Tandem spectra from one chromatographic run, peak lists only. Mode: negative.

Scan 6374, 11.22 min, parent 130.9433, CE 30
strong (>30%): 100.9327

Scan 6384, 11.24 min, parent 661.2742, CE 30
strong (>30%): 152.9955 171.0065

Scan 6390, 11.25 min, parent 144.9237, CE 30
strong (>30%): 100.9336

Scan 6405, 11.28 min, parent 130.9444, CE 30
strong (>30%): 100.9337

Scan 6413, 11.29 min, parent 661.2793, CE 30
strong (>30%): 152.9971
medium (5-30%): 325.2613

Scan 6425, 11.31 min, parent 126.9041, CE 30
strong (>30%): 126.9064

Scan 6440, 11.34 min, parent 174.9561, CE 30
strong (>30%): 118.9652

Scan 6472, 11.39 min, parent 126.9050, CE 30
strong (>30%): 126.9046

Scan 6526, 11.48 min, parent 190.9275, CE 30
strong (>30%): 100.9335

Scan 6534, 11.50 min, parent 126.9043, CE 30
strong (>30%): 126.9048

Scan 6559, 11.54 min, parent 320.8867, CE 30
strong (>30%): 146.9587

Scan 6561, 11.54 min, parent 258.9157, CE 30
strong (>30%): 102.9484

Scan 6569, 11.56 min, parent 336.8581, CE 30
strong (>30%): 102.9482

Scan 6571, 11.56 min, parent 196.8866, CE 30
strong (>30%): 152.8940

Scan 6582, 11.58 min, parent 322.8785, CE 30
strong (>30%): 102.9501

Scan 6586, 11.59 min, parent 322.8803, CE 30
strong (>30%): 102.9489

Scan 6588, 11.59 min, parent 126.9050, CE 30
strong (>30%): 126.9042

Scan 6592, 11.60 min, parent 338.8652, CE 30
strong (>30%): 146.9404 174.8747

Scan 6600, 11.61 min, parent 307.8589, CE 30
strong (>30%): 101.9395 129.8795

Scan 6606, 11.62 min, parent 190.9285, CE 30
strong (>30%): 102.9497

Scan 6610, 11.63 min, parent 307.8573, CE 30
strong (>30%): 129.8798

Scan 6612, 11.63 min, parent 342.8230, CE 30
strong (>30%): 152.8943

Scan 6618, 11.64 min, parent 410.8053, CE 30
strong (>30%): 208.8393

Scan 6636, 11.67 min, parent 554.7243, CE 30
strong (>30%): 218.8670 262.8587

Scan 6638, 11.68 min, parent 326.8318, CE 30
strong (>30%): 102.9485 136.9087

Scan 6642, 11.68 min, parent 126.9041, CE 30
strong (>30%): 126.9042

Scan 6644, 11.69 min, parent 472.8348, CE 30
strong (>30%): 146.9374

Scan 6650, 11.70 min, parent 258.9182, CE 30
strong (>30%): 102.9482

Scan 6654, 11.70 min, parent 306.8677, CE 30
strong (>30%): 100.9526 128.8931

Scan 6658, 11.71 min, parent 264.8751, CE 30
strong (>30%): 152.8959

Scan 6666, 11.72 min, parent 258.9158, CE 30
strong (>30%): 102.9474

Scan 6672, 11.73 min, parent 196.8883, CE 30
strong (>30%): 152.8970

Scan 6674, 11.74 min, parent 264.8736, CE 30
strong (>30%): 152.8947
medium (5-30%): 222.1962

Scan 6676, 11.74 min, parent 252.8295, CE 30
strong (>30%): 201.8084

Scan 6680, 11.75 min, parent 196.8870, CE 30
strong (>30%): 152.8932

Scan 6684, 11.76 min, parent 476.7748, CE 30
strong (>30%): 185.9256 218.8701

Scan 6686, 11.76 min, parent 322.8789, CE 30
strong (>30%): 102.9477 146.9381

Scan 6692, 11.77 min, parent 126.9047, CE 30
strong (>30%): 126.9042

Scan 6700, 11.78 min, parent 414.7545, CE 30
strong (>30%): 180.8436

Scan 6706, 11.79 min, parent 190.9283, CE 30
strong (>30%): 100.9337 102.9477

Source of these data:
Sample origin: Ipomoea batatas
Mass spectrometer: Shimadzu LCMS-9030
Preparation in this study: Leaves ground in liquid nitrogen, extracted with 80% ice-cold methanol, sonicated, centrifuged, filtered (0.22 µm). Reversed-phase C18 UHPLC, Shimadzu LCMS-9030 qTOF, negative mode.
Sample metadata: method: reversed-phase C18, negative mode, Shimadzu LCMS-9030 qTOF; extract: 80% methanol; strain: Jane; material: leaves
Project: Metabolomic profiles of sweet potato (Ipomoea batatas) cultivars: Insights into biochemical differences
